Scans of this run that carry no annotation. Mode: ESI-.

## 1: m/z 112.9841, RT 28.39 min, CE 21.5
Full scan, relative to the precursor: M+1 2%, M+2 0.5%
(68.9942, 100%)
(112.9842, 11%)

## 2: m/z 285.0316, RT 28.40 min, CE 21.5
(70.9716, 11%)
(112.9842, 30%)
(158.8893, 8%)
(252.8767, 100%)

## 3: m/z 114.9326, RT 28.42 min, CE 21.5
(64.9747, 4%)
(68.9941, 59%)
(71.0119, 5%)
(94.0592, 6%)
(97.9299, 12%)
(99.9242, 29%)
(114.9327, 100%)

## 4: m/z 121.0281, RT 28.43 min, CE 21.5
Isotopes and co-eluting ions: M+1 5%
(61.4910, 2%)
(70.4272, 5%)
(70.4314, 11%)
(90.0846, 2%)
(97.3586, 2%)
(104.2603, 2%)
(121.0281, 100%)

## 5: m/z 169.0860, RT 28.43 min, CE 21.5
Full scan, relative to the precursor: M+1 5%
(71.0487, 10%)
(85.9060, 5%)
(125.0595, 6%)
(125.0959, 100%)
(134.8639, 8%)
(169.0861, 45%)

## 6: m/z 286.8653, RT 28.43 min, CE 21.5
(112.9841, 21%)
(160.8875, 10%)
(254.8751, 100%)

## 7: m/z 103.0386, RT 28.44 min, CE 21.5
(57.0330, 100%)
(59.0486, 30%)
(61.9868, 17%)
(103.0392, 17%)

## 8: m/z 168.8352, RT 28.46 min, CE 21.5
(51.9698, 5%)
(55.0175, 6%)
(71.0485, 8%)
(80.1061, 5%)
(97.0646, 8%)
(125.0598, 6%)
(125.0957, 100%)
(168.8353, 90%)

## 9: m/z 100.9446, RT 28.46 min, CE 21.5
(68.0857, 4%)
(100.9445, 100%)

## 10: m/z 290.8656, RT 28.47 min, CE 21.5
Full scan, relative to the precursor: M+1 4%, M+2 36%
(164.8878, 8%)
(258.8755, 100%)

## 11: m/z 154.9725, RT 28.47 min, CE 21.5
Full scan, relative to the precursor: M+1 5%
(58.9899, 12%)
(60.9856, 26%)
(68.9942, 19%)
(112.9841, 100%)

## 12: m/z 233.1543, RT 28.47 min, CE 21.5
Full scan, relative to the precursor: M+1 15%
(83.0483, 2%)
(112.9841, 5%)
(138.9987, 11%)
(177.0681, 2%)
(188.9420, 4%)
(200.9397, 4%)
(201.8793, 2%)
(201.9402, 4%)
(219.2385, 3%)
(233.1543, 100%)

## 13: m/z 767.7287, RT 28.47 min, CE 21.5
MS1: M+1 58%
(65.0313, 2%)
(88.8714, 2%)
(178.8712, 2%)
(415.4207, 2%)
(767.7289, 100%)

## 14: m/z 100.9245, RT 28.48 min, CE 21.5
(66.0712, 5%)
(100.9244, 100%)

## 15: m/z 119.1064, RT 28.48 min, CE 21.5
(61.9867, 99%)
(63.0347, 29%)
(68.0767, 27%)
(81.8960, 31%)
(87.0227, 32%)
(95.9449, 33%)
(100.9244, 100%)

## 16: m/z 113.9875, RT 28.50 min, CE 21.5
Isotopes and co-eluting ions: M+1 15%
(57.0330, 4%)
(59.0486, 5%)
(68.9942, 100%)
(69.9976, 75%)
(113.9874, 18%)

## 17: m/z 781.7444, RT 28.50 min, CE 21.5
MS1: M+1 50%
(70.9876, 9%)
(86.8631, 6%)
(108.0509, 1%)
(152.1544, 1%)
(252.7388, 1%)
(453.9505, 2%)
(714.1707, 2%)
(737.7569, 2%)
(781.7443, 100%)

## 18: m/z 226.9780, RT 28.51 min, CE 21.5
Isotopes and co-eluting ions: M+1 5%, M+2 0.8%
(68.9942, 8%)
(112.9841, 100%)

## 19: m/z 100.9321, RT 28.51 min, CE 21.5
(57.0331, 2%)
(69.8783, 23%)
(92.9031, 2%)
(100.9320, 100%)

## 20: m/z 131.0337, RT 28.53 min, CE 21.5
(87.0434, 87%)
(99.9241, 52%)
(111.8809, 28%)
(113.9247, 100%)
(131.0330, 25%)

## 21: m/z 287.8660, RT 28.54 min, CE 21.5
(161.8885, 8%)
(255.8759, 100%)

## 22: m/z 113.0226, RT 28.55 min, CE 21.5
(68.9942, 100%)

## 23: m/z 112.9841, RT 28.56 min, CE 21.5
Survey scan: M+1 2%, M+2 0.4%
(68.9942, 100%)
(112.9842, 10%)

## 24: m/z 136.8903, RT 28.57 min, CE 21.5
(93.0330, 6%)
(93.0443, 5%)
(136.8904, 100%)

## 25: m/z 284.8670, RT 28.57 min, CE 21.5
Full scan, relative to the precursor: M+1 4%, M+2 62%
(112.9842, 22%)
(158.8892, 10%)
(252.8768, 100%)
(284.8672, 4%)

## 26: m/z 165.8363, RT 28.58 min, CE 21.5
(70.9311, 12%)
(70.9354, 5%)
(80.9153, 4%)
(165.8362, 100%)

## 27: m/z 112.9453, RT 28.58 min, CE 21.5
(68.9942, 100%)

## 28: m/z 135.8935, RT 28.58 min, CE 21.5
(50.1457, 5%)
(50.7640, 5%)
(56.5811, 5%)
(71.1902, 5%)
(71.1967, 21%)
(71.2006, 17%)
(71.2039, 5%)
(87.4889, 5%)
(135.8935, 100%)

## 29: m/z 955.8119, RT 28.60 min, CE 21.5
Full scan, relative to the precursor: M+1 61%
(71.0889, 5%)
(89.1128, 1%)
(155.8788, 1%)
(218.1270, 1%)
(250.0631, 1%)
(729.4122, 1%)
(731.8664, 1%)
(880.9221, 1%)
(936.9395, 1%)
(955.8114, 100%)

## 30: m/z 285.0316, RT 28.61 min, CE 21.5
(70.9159, 6%)
(112.9842, 24%)
(158.8895, 12%)
(252.8769, 100%)

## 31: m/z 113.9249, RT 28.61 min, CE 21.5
(59.0486, 6%)
(68.9942, 100%)
(69.9975, 92%)
(97.9296, 5%)
(113.9249, 23%)

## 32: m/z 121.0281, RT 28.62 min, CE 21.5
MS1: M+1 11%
(70.8895, 13%)
(94.0285, 2%)
(117.0902, 2%)
(121.0281, 100%)

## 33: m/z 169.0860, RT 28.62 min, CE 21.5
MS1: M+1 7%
(71.0485, 8%)
(83.0486, 5%)
(96.9146, 5%)
(125.0958, 100%)
(134.8640, 10%)
(169.0861, 43%)

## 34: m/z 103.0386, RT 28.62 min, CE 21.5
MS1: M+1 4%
(57.0330, 100%)
(59.0486, 24%)
(61.9867, 14%)
(97.8909, 7%)
(103.0386, 18%)

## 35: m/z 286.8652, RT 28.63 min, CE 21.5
(112.9840, 22%)
(160.8877, 9%)
(254.8752, 100%)
(286.8634, 5%)

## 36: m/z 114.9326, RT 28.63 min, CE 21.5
(68.9942, 82%)
(97.0667, 4%)
(97.9294, 6%)
(99.9243, 34%)
(114.9327, 100%)

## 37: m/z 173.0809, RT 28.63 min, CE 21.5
(59.0121, 8%)
(70.9422, 6%)
(76.9576, 8%)
(78.9531, 7%)
(111.0800, 49%)
(112.9843, 16%)
(129.8780, 11%)
(173.0811, 100%)

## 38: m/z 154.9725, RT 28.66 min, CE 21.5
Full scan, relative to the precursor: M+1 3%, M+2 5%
(58.9899, 12%)
(60.9856, 26%)
(68.9942, 16%)
(112.9841, 100%)

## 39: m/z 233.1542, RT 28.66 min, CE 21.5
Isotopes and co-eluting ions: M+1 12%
(71.0055, 1%)
(83.0488, 2%)
(112.9839, 6%)
(137.0027, 2%)
(138.9987, 15%)
(188.9421, 2%)
(200.9391, 6%)
(201.9402, 4%)
(233.1541, 100%)

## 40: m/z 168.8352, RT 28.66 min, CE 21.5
(71.0485, 6%)
(97.0644, 5%)
(125.0958, 91%)
(168.8351, 100%)

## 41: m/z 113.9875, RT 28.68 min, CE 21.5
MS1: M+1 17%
(59.0486, 5%)
(68.9942, 100%)
(69.9976, 83%)
(97.9297, 4%)
(113.9874, 20%)

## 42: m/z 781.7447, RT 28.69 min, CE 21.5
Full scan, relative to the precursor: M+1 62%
(60.0909, 3%)
(78.0768, 3%)
(78.8895, 2%)
(86.8626, 6%)
(175.9364, 3%)
(219.1201, 8%)
(228.1092, 3%)
(737.7478, 4%)
(781.7428, 100%)

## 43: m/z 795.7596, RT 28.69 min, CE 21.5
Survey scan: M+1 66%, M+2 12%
(70.9881, 6%)
(112.9532, 1%)
(138.0758, 1%)
(235.2753, 1%)
(275.0747, 1%)
(421.3301, 1%)
(531.7868, 1%)
(689.3618, 1%)
(741.0021, 1%)
(751.7755, 3%)
(795.7596, 100%)

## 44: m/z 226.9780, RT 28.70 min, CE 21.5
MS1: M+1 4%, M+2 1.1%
(68.9942, 7%)
(112.9841, 100%)

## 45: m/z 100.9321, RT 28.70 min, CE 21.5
(69.8794, 25%)
(77.0984, 2%)
(100.9322, 100%)

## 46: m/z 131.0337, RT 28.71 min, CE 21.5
(59.0122, 21%)
(71.0516, 100%)
(79.9737, 18%)
(87.0435, 49%)
(99.9242, 30%)
(113.0919, 19%)
(113.9248, 66%)

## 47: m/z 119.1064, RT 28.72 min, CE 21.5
(61.9868, 100%)
(100.9244, 56%)
(111.9238, 40%)
(112.0692, 37%)
(117.1380, 36%)

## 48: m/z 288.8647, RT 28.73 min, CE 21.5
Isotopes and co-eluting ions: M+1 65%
(162.8870, 10%)
(256.8748, 100%)

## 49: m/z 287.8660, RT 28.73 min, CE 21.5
(161.8883, 8%)
(255.8761, 100%)

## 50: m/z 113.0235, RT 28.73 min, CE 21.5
(68.9942, 100%)

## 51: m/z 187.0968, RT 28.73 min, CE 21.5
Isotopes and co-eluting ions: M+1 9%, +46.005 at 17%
(92.8793, 3%)
(99.9244, 5%)
(100.9320, 4%)
(101.9625, 3%)
(115.9192, 3%)
(125.0958, 47%)
(142.8969, 10%)
(143.8977, 16%)
(158.8920, 22%)
(159.8930, 31%)
(187.0968, 100%)

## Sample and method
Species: Solanum lycopersicum
MS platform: Thermo Q Exactive Plus Orbitrap
Treatment: hypoxia (48 h waterlogging)
Strain: Moneymaker
Material: roots
Extract: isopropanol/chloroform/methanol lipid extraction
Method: C30 reversed phase, negative mode
Sample: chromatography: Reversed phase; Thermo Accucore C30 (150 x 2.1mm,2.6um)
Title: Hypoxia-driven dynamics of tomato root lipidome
